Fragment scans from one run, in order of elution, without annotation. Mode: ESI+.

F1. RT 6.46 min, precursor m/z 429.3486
strong (>30%): 145.1068 411.3263 412.3311
medium (5-30%): 107.0898 109.1070 113.0674 119.0899 133.1055 135.0850 147.1217 157.1051 159.1210 161.1388 171.1202 173.1347 175.1164 201.1694 213.1671 215.1850 227.1839 241.1976 255.2135

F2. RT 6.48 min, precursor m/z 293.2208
strong (>30%): 151.1165
medium (5-30%): 81.0753 91.0589 93.0763 95.0549 105.0766 107.0545 107.0887 121.0682 123.0833 135.0847 152.1183 164.1243 229.1591

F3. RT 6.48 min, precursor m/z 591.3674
strong (>30%): 222.1314 335.2145 363.2097
medium (5-30%): 116.0752 188.1477 223.1339 229.1582 336.2177 364.2123 476.2922
weak (<5%): 86.1027 130.0697 189.1501 337.2205 477.2897 589.8245

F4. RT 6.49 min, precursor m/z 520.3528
strong (>30%): 184.0775
medium (5-30%): 104.1122 125.0044 185.0796
weak (<5%): 86.1021 258.1133 337.2777 502.3329

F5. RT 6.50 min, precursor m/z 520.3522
strong (>30%): 184.0775
medium (5-30%): 86.1019 104.1123 125.0046 185.0801
weak (<5%): 258.1137 337.2759 502.3315

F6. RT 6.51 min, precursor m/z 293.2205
strong (>30%): 81.0766 91.0611 93.0751 95.0551 107.0552 121.1067 131.0908 147.0838 151.1142 159.1197 164.1225 177.1353

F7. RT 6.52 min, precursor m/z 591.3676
strong (>30%): 222.1316 335.2139 363.2089
medium (5-30%): 116.0742 188.1474 223.1370 229.1584 336.2183 355.2656 364.2131 476.2934 589.8273 591.3730
weak (<5%): 86.1014 189.1504 250.1214 337.2282 343.1655 356.2675 477.2979 503.3202 589.3661

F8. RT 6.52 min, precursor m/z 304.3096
strong (>30%): 91.0603 212.2417
medium (5-30%): 92.0655 107.0888 121.1042 133.1094 135.1198 213.2420 214.2452 284.2971
weak (<5%): 169.1065

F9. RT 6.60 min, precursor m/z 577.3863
strong (>30%): 141.0222 383.3331 384.3373
medium (5-30%): 97.0699 109.0698 123.0833 149.0999 159.0349 203.1490 253.1994 257.1928 258.1978 271.2072 285.2213 365.3214 366.3294 401.3448 402.3475
weak (<5%): 131.0379 133.1058 135.1216 217.1633

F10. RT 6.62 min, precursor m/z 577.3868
strong (>30%): 141.0226 257.1930 383.3325 384.3377
medium (5-30%): 97.0697 109.0701 131.0385 159.0332 161.1379 175.1520 199.1528 211.1469 217.1625 253.1971 271.2090 299.2353 365.3209 366.3257 385.3385 401.3443 402.3472 575.3480

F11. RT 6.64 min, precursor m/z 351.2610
strong (>30%): 349.2373
medium (5-30%): 95.0915 121.0327 151.0435 167.0382 197.0509 274.1055 325.2109 349.1954

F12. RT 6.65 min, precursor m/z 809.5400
strong (>30%): 131.0750 737.5043 738.5060
medium (5-30%): 117.0952 132.0771

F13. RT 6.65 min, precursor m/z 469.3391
strong (>30%): 149.1001 150.1042 189.1291 190.1352 467.2834 467.3148
medium (5-30%): 85.0336 107.0911 119.0933 123.0483 131.0761 147.1232 159.1205 171.1215 175.1133 187.1508 427.2894 467.7699

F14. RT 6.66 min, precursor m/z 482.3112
strong (>30%): 308.2977
medium (5-30%): 149.1016 189.1290 309.3011 446.2870
weak (<5%): 117.0951 131.0753 165.0962 201.0993 203.1503 479.2808 479.3058

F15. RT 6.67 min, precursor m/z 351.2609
strong (>30%): 123.0492
medium (5-30%): 95.0518 121.0348 151.0432 179.0376 197.0501 232.0832 333.2449 349.2377
weak (<5%): 305.2489

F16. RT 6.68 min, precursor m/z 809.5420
strong (>30%): 131.0747 737.5032 738.5081
medium (5-30%): 132.0766

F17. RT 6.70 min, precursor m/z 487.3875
strong (>30%): 441.3370 484.3164 485.3221
medium (5-30%): 109.1058 123.0517 133.1068 145.1057 147.1209 165.0925 171.1231 175.1528 187.1524 423.3286

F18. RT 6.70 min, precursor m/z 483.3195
strong (>30%): 308.2979 481.3310
medium (5-30%): 149.0991 189.1311 309.3017 310.3073 333.2446
weak (<5%): 93.0753 123.1219 133.1075 145.1064 147.1205 165.0991 190.1353 201.1675 281.2356 313.2776 334.2444 397.2781 411.3634 423.3273 467.3153

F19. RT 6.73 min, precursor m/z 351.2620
strong (>30%): 123.0487
medium (5-30%): 68.0891 95.0899 137.0625 149.0637 149.1352 151.0406 163.0791 169.0202 179.0359 274.0970 305.2460 333.2433 349.1822 349.2379
weak (<5%): 67.0596 81.0745 125.0510 154.0540

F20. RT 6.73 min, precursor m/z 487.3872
strong (>30%): 484.3070 484.3518 485.3242 485.3589
medium (5-30%): 107.0910 109.1090 119.0917 147.1191 159.1209 165.0955 175.1546 197.1359 313.2183 313.2745 423.3279 441.3395 467.3102

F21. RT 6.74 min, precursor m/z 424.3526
strong (>30%): 85.0342 149.1009 189.1315 335.1931 353.2027 424.3464
medium (5-30%): 95.0918 105.0732 107.0904 109.1043 122.0324 123.1207 133.1064 144.1057 147.1218 151.0798 161.1379 189.1644 191.1111 213.1709 317.1802 336.1965

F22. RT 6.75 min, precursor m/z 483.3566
strong (>30%): 481.3295
medium (5-30%): 149.0989 308.2997
weak (<5%): 133.1048 147.1194 189.1352 309.3030 315.2341 397.2731 465.3334

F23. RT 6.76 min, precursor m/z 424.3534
strong (>30%): 149.1005
medium (5-30%): 85.0342 121.1056 135.1217 149.1360 150.1044 175.1151 187.1158 189.1317 190.1364 191.1115 201.1340 203.1469 257.1944 335.1918 336.1986 353.2018
weak (<5%): 105.0752 144.1052 147.1225 151.0786 317.1816

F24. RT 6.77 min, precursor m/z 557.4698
strong (>30%): 109.1068 119.0876 125.0984 131.0912 133.1068 137.1381 145.1067 147.1237 161.1377 173.1361 175.1516 187.1490 243.2104 277.2212 279.2360 303.2314 317.2492 331.2695 401.3498 521.4384 539.4493 555.3334

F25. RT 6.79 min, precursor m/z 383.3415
strong (>30%): 95.0909 105.0742 107.0905 109.1057 119.0900 121.1061 133.1053 145.1061 147.1212 157.1061 159.1209 161.1368 173.1365 185.1371 213.1675 365.3254
medium (5-30%): 131.0899 143.0896 149.1360 158.1093 199.1513 253.1973

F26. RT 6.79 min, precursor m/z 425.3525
strong (>30%): 149.1008 189.1317
medium (5-30%): 85.0340 133.1070 149.1373 150.1042 151.0782 175.1148 201.1302 203.1476 309.2611 310.2609 355.2657 356.2692
weak (<5%): 109.1061 119.0891 123.1227 135.1201 145.1052 190.1383 257.1948 335.1919

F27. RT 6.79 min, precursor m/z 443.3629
strong (>30%): 149.1004 189.1311
medium (5-30%): 109.1060 123.1225 135.1231 150.1041 151.0810 159.1216 163.1163 175.1156 190.1355 203.1451 425.3365 441.3022
weak (<5%): 93.0753 107.0899 121.1055 145.1071 149.1367 174.1102 426.3473 443.3587

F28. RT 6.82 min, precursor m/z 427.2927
strong (>30%): 149.1002 189.1314
medium (5-30%): 85.0341 150.1051 175.1165 190.1345 203.1460
weak (<5%): 105.0752 109.1043 135.0849 135.1188 145.1068 147.1207 151.0813 159.1194 161.1371 163.1175 165.0946 174.1085 204.1496 424.3430 425.3446

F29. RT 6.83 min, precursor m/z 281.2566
strong (>30%): 81.0762 83.0918 93.0752 95.0910 97.1066 107.0905 109.1060 119.0905 121.1053 133.1057 135.1214 147.1214
medium (5-30%): 67.0615 79.0605 91.0595 105.0752 123.1230 137.0996 149.1367 151.1173 161.1379 175.1537

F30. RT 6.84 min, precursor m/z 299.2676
strong (>30%): 81.0756 83.0916 93.0748 95.0907 97.1060 107.0903 109.1063 119.0902 121.1061 123.1213 133.1063 135.1219 147.1216 149.1371 161.1371
medium (5-30%): 67.0609 69.0761 91.0600 97.0696 105.0749 163.1525 175.1521

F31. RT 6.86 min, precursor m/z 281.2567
strong (>30%): 81.0760 83.0915 93.0759 95.0910 105.0757 107.0908 109.1059 119.0905 121.1056 133.1059
medium (5-30%): 67.0607 69.0763 79.0597 91.0601 97.0696 97.1062 123.1220 135.1215 147.1216 149.1374 161.1375 163.1525

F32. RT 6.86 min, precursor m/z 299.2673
strong (>30%): 81.0756 83.0916 93.0754 95.0907 97.1064 107.0905 109.1064 119.0904 121.1059 123.1215 133.1058 135.1214 147.1215
medium (5-30%): 69.0762 79.0602 91.0599 97.0700 105.0750 149.1374 161.1371 163.1527 175.1523

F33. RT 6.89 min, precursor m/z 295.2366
strong (>30%): 79.0603 81.0754 91.0590 93.0758 95.0908 105.0758 107.0908 109.1065 119.0903 133.1057 135.1219 151.1161 161.1357 179.1470
medium (5-30%): 67.0613 83.0528 95.0547 121.1072 137.1012 153.1307 163.1164 277.2190

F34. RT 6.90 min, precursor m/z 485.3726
strong (>30%): 483.3104
medium (5-30%): 104.1125 125.0048 184.0776 333.2430 453.2972 482.3110 482.3614
weak (<5%): 97.0684 131.0726 133.1060 149.1015 201.0976 230.1190 313.2801 483.2353

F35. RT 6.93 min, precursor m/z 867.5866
strong (>30%): 131.0750 795.5438
medium (5-30%): 103.0802 132.0786 796.5524

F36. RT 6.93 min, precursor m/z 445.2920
strong (>30%): 149.1004 189.1307 409.2705
medium (5-30%): 107.0907 109.1076 121.1062 133.1067 145.1040 151.0824 153.0676 161.1363 165.0955 173.1366 175.1163 180.0803 181.0822 201.1010 213.1648 230.1224 259.1353 409.7675 425.3417

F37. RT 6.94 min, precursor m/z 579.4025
strong (>30%): 141.0230 367.3392 385.3496
medium (5-30%): 123.1219 135.1208 147.1208 159.0320 161.1357 175.1504 179.1848 187.1514 189.1682 201.1668 241.2002 255.2145 259.2093 283.2455 311.2223 368.3421 386.3523 577.3617 577.8578

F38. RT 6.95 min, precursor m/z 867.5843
strong (>30%): 131.0746 795.5467 796.5435
medium (5-30%): 117.0977 132.0790 175.1377 189.1153

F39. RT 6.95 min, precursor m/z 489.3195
strong (>30%): 487.3779
medium (5-30%): 103.0456 121.1079 123.1218 158.1032 159.1217 165.0985 271.1796 419.1798 433.2408 486.3583 487.2618

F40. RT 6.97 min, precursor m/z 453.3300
strong (>30%): 115.0410 137.0643 361.2751
medium (5-30%): 109.1056 119.0914 123.0480 133.1041 135.1217 147.1195 149.1024 165.0951 171.1181 177.0974 201.0992 357.2886 415.3041 451.2955

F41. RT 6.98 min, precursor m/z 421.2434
strong (>30%): 146.9864 221.0593 321.1454 419.1884
medium (5-30%): 145.1046 147.1218 149.1003 157.1034 159.1226 161.1388 164.9889 185.1370 189.1308 203.0480 205.1230 322.1521 333.1747 355.2130 365.3212 369.1999 418.3408

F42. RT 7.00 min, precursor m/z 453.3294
strong (>30%): 115.0407
medium (5-30%): 95.0876 109.1058 117.0609 123.0496 123.1213 133.1041 137.0649 147.1201 149.1009 159.1190 165.0957 187.1522 205.1239 317.2484 357.2857 361.2782 362.2793 439.3282 451.2826

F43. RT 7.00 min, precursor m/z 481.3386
strong (>30%): 187.0397 317.2473
medium (5-30%): 104.1118 125.0052 149.1004 165.0947 184.0778 188.0430 191.1125 205.1257 318.2522 479.3186
weak (<5%): 95.0911 161.1351 181.0319 187.1465 189.1317 236.0743 240.1004 317.2117 333.2513

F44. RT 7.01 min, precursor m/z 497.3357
strong (>30%): 495.3064
medium (5-30%): 131.0754 165.0955 179.0774 258.1236

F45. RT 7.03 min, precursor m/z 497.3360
strong (>30%): 495.3102
medium (5-30%): 155.0174 258.1195 453.3024 495.2556

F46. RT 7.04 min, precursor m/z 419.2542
strong (>30%): 197.0848
medium (5-30%): 95.0913 107.0908 109.1062 119.0916 123.1215 135.1230 147.1210 149.1001 154.0667 159.0878 169.0902 181.0921 195.1048 198.0873 201.0972 219.1053 231.1057 235.1007 245.1201 263.1326 321.1476

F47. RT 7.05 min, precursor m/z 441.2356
strong (>30%): 149.1008 165.0930 189.1292
medium (5-30%): 93.0742 109.1083 119.0907 121.1069 133.1046 144.0838 147.1211 149.1369 159.1201 173.1390 175.1152 175.1485 190.1341 191.1129 199.1523 203.1441 425.3420 439.2693 439.3586

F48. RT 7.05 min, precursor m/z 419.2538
strong (>30%): 197.0844
medium (5-30%): 81.0756 95.0908 105.0757 107.0905 109.1057 123.1203 133.1048 135.1230 149.1357 151.1167 154.0654 161.1366 169.0878 195.1063 198.0871 205.0897 219.1044 223.1020 231.1067 235.1016 237.1182

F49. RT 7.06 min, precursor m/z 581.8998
strong (>30%): 131.0740 548.3561 548.8572
medium (5-30%): 87.0478 99.0875 103.0803 117.0955 135.1209 159.1210 175.1350 175.1538 189.1149 201.1026 259.1396 261.1287 355.2697 367.3381 385.3474 549.3505 551.3436 579.3612 579.4244

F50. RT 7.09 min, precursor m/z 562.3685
strong (>30%): 131.0748 526.3418 526.8486
medium (5-30%): 103.0804 117.0953 126.0265 133.0857 135.1224 141.0990 175.1382 189.1184 201.1001 230.1214 259.1412 288.1647 327.1843 354.2585 527.3480 559.3607 560.3681
weak (<5%): 117.0779 161.1367

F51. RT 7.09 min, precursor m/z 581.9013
strong (>30%): 131.0747 175.1386 548.3553 548.8568
medium (5-30%): 103.0789 107.0925 115.0815 117.0950 132.0788 146.0654 151.1157 189.1187 230.1179 259.1423 277.2208 288.1630 309.2064 367.3360 578.3744 579.3833 579.4214 580.4002

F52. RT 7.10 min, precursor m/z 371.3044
strong (>30%): 81.0752 95.0906 105.0750 107.0907 109.1049 119.0889 121.1054 133.1055 135.1217 145.1074 147.1216 149.1368 159.1219 161.1370 163.1537 175.1526 187.1522 201.1681 211.1507 215.1833 229.1616 261.1891

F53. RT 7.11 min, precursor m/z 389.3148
strong (>30%): 107.0904 133.1062 135.1216 147.1216 149.1378 161.1371 201.1690 215.1842 371.2974
medium (5-30%): 95.0902 109.1069 119.0895 121.1059 145.1052 159.1225 163.1523 175.1514 187.1518 189.1672 229.1987 261.1880 372.3010

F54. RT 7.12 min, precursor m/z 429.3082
strong (>30%): 85.0332 91.0591 95.0897 119.0919 123.1219 149.1002 149.1383 151.0828 159.1237 175.1140 185.1386 201.1700 426.3586 427.3566

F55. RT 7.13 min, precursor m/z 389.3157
strong (>30%): 95.0897 107.0909 109.1061 119.0904 121.1064 133.1064 135.1205 147.1215 149.1372 161.1375 175.1520 215.1831 371.2982
medium (5-30%): 145.1058 159.1218 163.1522 173.1366 187.1521 189.1674 201.1687 261.1902 321.2581

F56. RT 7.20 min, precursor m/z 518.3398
strong (>30%): 103.0425 117.0958 175.1355 375.2038 433.2398 489.3297 491.2876 515.2831 515.3758 516.3395 516.3655
medium (5-30%): 87.0509 159.1169 233.1792 357.1966 482.3207 489.8322

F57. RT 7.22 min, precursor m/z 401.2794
strong (>30%): 151.0799
medium (5-30%): 135.1225 147.1211 152.0826 177.0932 191.1102 205.1259
weak (<5%): 81.0753 93.0785 95.0891 107.0923 109.1054 121.1069 123.0895 133.1079 149.1372 150.0717 159.1203 163.0804 192.1138 195.1416 206.1314

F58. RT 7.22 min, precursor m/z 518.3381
strong (>30%): 81.0753 103.0419 117.0947 175.1369 184.0736 189.1676 375.2040 433.2450 491.2876 498.3597 515.2798 515.3215 515.3755 516.3378 516.3713

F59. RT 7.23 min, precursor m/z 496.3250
strong (>30%): 86.1001 95.0911 116.0752 117.0959 155.0148 157.1058 175.1378 313.2018 333.2429 389.2097 429.2895 460.3043 467.3193 467.8143 493.3200 494.2927 494.3604

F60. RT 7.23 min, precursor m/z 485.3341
strong (>30%): 482.3331 483.3461
medium (5-30%): 117.0590 117.0954 135.1228 149.1020 151.0796 151.1190 159.1215 389.2163

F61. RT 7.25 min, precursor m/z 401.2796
strong (>30%): 151.0795 191.1101
medium (5-30%): 95.0927 107.0905 123.0843 152.0840 177.0960 192.1134 205.1265
weak (<5%): 121.1048 135.0865 135.1228 145.1088 147.1228 149.1382 159.1200 161.1380 163.1165 189.0954 203.1092 206.1341 257.2277

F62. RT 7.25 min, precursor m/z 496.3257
strong (>30%): 98.9869 116.0766 117.0587 155.0157 173.1354 175.1398 371.2459 389.2149 389.2494 447.2587 467.3164 476.3410 494.3081

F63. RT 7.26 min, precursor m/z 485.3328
strong (>30%): 117.0618 117.0934 389.2176 447.2572 482.3143 483.3462 485.3260
medium (5-30%): 106.0711 115.0798 149.0977 151.0812 161.1356 165.0980 341.3091 371.2024 448.2653

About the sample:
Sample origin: Mus musculus
Instrument: impact
Sample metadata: health: healthy; time: day 10 post-infection; extract: 50% methanol; method: LC-MS C18 positive ESI, maXis Impact; latitude and longitude as deposited: 32.84 N, 117.26 W; treatment: uninfected control; infection phase: post; material: feces
